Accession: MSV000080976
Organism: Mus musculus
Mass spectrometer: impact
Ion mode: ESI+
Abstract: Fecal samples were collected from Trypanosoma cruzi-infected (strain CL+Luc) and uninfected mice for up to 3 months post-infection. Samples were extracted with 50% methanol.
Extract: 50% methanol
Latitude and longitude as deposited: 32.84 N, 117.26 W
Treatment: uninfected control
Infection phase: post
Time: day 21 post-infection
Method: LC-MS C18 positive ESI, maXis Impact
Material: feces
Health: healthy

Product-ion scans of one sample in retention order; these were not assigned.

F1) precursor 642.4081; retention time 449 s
strong (>30%): 642.4066
medium (5-30%): 131.0750 165.0955 469.3677 470.3715 606.3981 606.8985 607.3995
weak (<5%): 103.0789 166.0961

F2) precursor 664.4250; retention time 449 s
strong (>30%): 664.4202
medium (5-30%): 131.0749 628.4119 628.9136 629.4164
weak (<5%): 103.0823 403.2370 629.9072 661.3815 662.3951

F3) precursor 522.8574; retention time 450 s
strong (>30%): 184.0783
medium (5-30%): 104.1132 117.0953 175.1403 341.3051 389.2161 447.2625 496.3346 496.8344 519.6622

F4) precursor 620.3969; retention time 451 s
strong (>30%): 620.3947
medium (5-30%): 131.0751 584.3854 584.8859 585.3926
weak (<5%): 103.0807 117.0965 165.0969 540.0073 585.8969

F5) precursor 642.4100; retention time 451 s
strong (>30%): 165.0954 469.3673 642.4089
medium (5-30%): 131.0756 199.0249 470.3721 606.3979 606.9012 607.4001
weak (<5%): 429.3732

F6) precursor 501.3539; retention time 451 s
strong (>30%): 501.3574
medium (5-30%): 87.0498 131.0755 467.3141 467.8097 499.3169 499.3436 499.3827

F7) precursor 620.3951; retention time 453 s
strong (>30%): 620.3942
medium (5-30%): 131.0750 584.3832 584.8821 585.3901
weak (<5%): 103.0807 175.1357 201.1018 540.0059 585.8871

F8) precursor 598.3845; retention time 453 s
strong (>30%): 598.3823
medium (5-30%): 131.0753 562.3719 562.8721
weak (<5%): 103.0808 117.0958 230.1222 259.1421 563.3768 563.8801

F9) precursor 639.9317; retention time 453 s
strong (>30%): 165.0960 606.3997
medium (5-30%): 103.0815 117.0953 131.0751 175.1364 469.3639 606.9036 636.4235 638.3464

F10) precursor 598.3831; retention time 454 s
strong (>30%): 598.3818
medium (5-30%): 131.0754 562.3735 562.8743
weak (<5%): 103.0803 117.0965 175.1397 189.1171 462.2676 563.3830

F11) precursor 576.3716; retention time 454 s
strong (>30%): 576.3691
medium (5-30%): 131.0751 540.3576 540.8613
weak (<5%): 103.0807 117.0971 259.1404 541.3644 541.8660 573.3401

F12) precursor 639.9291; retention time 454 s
strong (>30%): 117.0955 165.0953 606.3948
medium (5-30%): 131.0751 175.1350 233.1806 469.3691 606.9000 636.4256 636.9222

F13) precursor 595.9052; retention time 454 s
strong (>30%): 117.0956 131.0746 562.3727 562.8746
medium (5-30%): 115.0800 151.0802 175.1358 201.0972 233.1761 563.3781

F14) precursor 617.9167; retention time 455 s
strong (>30%): 117.0965 131.0746 175.1385 233.1780 584.3890 584.8863 615.3923
medium (5-30%): 157.1277 347.1710 585.3865

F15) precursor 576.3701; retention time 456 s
strong (>30%): 576.3677
medium (5-30%): 540.3596
weak (<5%): 103.0802 117.0965 131.0764 175.1390 540.8577 541.3580 547.3629 547.8712

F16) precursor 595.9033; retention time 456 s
strong (>30%): 103.0450 117.0959 131.0759 175.1365 233.1772 361.1845 457.3304 562.3661 562.8689 569.3762

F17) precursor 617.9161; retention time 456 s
strong (>30%): 103.0453 115.0802 117.0952 175.1360 233.1758 347.1679 405.2093 540.0115 584.3884 591.3927

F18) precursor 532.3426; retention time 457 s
strong (>30%): 496.3312 496.8345 532.3426
medium (5-30%): 131.0747 497.3341
weak (<5%): 201.1008 345.1910 389.2533 497.8386

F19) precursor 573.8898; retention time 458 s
strong (>30%): 117.0965 157.1257 175.1369 375.2000 433.2426 491.2838 540.3618 547.3640 547.8674 549.3283

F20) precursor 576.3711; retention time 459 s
strong (>30%): 576.3688
weak (<5%): 103.0431 117.0971 175.1363 375.2023 433.2441 491.2875 540.3586 547.3664 549.3207

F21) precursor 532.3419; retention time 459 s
strong (>30%): 496.3320 532.3430
medium (5-30%): 131.0746 496.8349 497.3347
weak (<5%): 201.0999 497.8404

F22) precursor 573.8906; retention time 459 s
strong (>30%): 103.0440 117.0958 175.1365 186.1267 375.2024 433.2455 547.3657 547.8661 549.3228 572.3334

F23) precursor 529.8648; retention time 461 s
strong (>30%): 496.3332 496.8318
medium (5-30%): 131.0743 497.3354
weak (<5%): 230.1178 259.1396 327.1784 345.1919 527.3200

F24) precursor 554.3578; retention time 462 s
strong (>30%): 554.3557
medium (5-30%): 525.3533 525.8577
weak (<5%): 87.0506 99.0841 117.0959 157.1284 175.1403 313.1997 526.3485

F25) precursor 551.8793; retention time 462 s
strong (>30%): 117.0575 117.0963 175.1379 233.1802 447.2663 505.3128 525.3506 525.8539
medium (5-30%): 313.2110 389.2147

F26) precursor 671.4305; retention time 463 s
strong (>30%): 671.4294
medium (5-30%): 131.0746 635.4174 635.9210 636.4197
weak (<5%): 103.0785 117.0959 133.0906 189.1161 193.1171

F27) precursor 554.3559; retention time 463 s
strong (>30%): 554.3564
weak (<5%): 117.0979 175.1373 313.1993 389.2164 389.2501 447.2559 518.3516 525.3564 525.8533

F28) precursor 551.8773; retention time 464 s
strong (>30%): 313.2001 389.2169 505.3037 525.3515 525.8524
medium (5-30%): 117.0592 117.0957 131.0720 389.2527 447.2714

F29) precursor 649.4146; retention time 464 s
strong (>30%): 649.4161
medium (5-30%): 131.0748 613.4045 613.9072 614.4128
weak (<5%): 103.0806 117.0967 189.1160 193.1208 646.3880

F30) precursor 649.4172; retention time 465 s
strong (>30%): 649.4153
medium (5-30%): 117.0953 131.0760 613.4086 613.9081 614.4102
weak (<5%): 103.0816 175.1376 189.1171 647.4279

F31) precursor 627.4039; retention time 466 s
strong (>30%): 627.4026
medium (5-30%): 131.0749 591.3935 591.8911 592.3946
weak (<5%): 103.0806 117.0961 175.1367 189.1173 625.4072

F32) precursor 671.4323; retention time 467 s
strong (>30%): 671.4294
weak (<5%): 99.0870 115.0800 117.0959 131.0744 157.1213 175.1365 233.1797 391.1957 635.4147

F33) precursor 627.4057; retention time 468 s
strong (>30%): 627.4030
medium (5-30%): 117.0963 591.3926
weak (<5%): 131.0753 175.1364 317.1847 335.1902 591.8982 592.3990 598.9000

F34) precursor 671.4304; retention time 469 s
strong (>30%): 671.4290
weak (<5%): 99.0857 117.0961 157.1106 175.1372 233.1795 348.2902 449.2357 507.2775 642.4336

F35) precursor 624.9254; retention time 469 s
strong (>30%): 117.0953 622.0306
medium (5-30%): 103.0450 175.1364 233.1772 361.1833 477.2680 591.3989 598.4000 623.0349

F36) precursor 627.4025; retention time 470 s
strong (>30%): 627.4037
weak (<5%): 117.0963 175.1363 233.1772 313.2025 361.1848 419.2255 477.2700 593.3499 598.4030

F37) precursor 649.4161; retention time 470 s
strong (>30%): 649.4165
weak (<5%): 117.0960 175.1368 233.1779 405.2120 463.2524 471.3875 579.3364 620.4172 637.3798

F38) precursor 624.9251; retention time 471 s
strong (>30%): 103.0456 117.0956 622.0287
medium (5-30%): 175.1373 233.1785 361.1860 477.2686 535.3150 598.3961 623.0333

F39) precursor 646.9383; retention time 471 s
strong (>30%): 103.0437 117.0964 175.1374 233.1782 471.3832 521.2978 620.9096 637.3784 643.4339 643.9312

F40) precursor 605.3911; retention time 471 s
strong (>30%): 605.3898
medium (5-30%): 165.0955
weak (<5%): 103.0443 117.0956 175.1380 233.1786 433.2434 491.2828 576.3942 576.8869

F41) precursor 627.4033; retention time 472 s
strong (>30%): 627.4028
weak (<5%): 103.0430 117.0964 175.1399 361.1873 419.2271 477.2675 593.3493 598.3983 598.9062

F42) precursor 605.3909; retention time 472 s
strong (>30%): 605.3900
medium (5-30%): 165.0947
weak (<5%): 103.0430 117.0950 175.1358 375.2017 433.2448 491.2842 549.3220 576.3882

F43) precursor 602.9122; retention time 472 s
strong (>30%): 103.0448 117.0957 165.0962 175.1370 375.1976 491.2863 549.3211 576.3916 576.8883
medium (5-30%): 313.2015

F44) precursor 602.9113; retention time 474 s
strong (>30%): 103.0460 117.0957 157.1078 165.0947 175.1359 375.1989 433.2437 491.2843 576.3884 576.8904

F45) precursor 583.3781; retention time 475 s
strong (>30%): 583.3774
weak (<5%): 117.0950 175.1382 331.1722 447.2585 505.2986 554.3735 554.8745 555.3763 563.3438

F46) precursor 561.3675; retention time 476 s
strong (>30%): 561.3622
medium (5-30%): 131.0757 157.1279 525.3556 525.8536 526.3580 558.0234 558.3582 558.6967 559.3785

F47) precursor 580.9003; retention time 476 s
strong (>30%): 117.0943 157.1286 175.1379 389.2149 447.2596 505.2911 554.3769 554.8771 555.3672 563.3517

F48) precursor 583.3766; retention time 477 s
strong (>30%): 583.3764
medium (5-30%): 554.3716
weak (<5%): 117.0959 175.1378 389.2206 389.2501 447.2604 505.2983 554.8734 563.3464

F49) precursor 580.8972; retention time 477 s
strong (>30%): 117.0579 117.0966 175.1367 389.2174 447.2593 505.3008 554.3736 554.8777 563.3412
medium (5-30%): 579.3551

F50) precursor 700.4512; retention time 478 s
strong (>30%): 700.4500
medium (5-30%): 117.0961
weak (<5%): 103.0438 131.0749 157.1273 175.1375 233.1781 389.2572 391.1994 565.3180

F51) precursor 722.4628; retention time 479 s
strong (>30%): 722.4645
medium (5-30%): 117.0959 175.1373
weak (<5%): 87.0498 103.0438 186.1256 233.1762 377.1816 389.2495 693.4620

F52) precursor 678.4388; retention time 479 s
strong (>30%): 678.4364
medium (5-30%): 117.0959
weak (<5%): 103.0438 108.0908 131.0736 175.1375 389.2521 447.2960 642.4213 642.9329

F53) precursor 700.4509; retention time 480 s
strong (>30%): 700.4510
medium (5-30%): 117.0959
weak (<5%): 99.0862 115.0801 157.1084 175.1375 233.1773 391.1999 671.4489 681.4028

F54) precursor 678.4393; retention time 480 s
strong (>30%): 678.4374
medium (5-30%): 117.0952
weak (<5%): 99.0866 175.1374 233.1801 405.2134 521.2919 579.3331 637.3820 649.4404

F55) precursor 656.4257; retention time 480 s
strong (>30%): 656.4240
weak (<5%): 117.0961 131.0759 157.1076 175.1365 233.1785 361.1876 535.3077 620.4153 627.4163

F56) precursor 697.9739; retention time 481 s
strong (>30%): 117.0957 157.1082 175.1364 186.1282 233.1776 333.1586 623.3597 681.4047 694.4643 694.9628

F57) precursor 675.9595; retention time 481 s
strong (>30%): 103.0452 117.0953 157.1257 175.1365 233.1768
medium (5-30%): 99.0852 463.2543 579.3426 649.9346 672.4453

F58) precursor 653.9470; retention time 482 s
strong (>30%): 103.0444 115.0814 117.0956 175.1370 361.1839 389.2506 419.2255 535.3117 593.3511 651.3973

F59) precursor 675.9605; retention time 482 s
strong (>30%): 117.0959 175.1373 233.1804 405.2121 649.4349 672.4482 672.9482
medium (5-30%): 157.1246 521.2966 637.3715

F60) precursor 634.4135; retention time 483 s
strong (>30%): 634.4107
weak (<5%): 103.0431 117.0961 157.1267 175.1379 313.2020 375.2027 433.2435 549.3287 605.4064
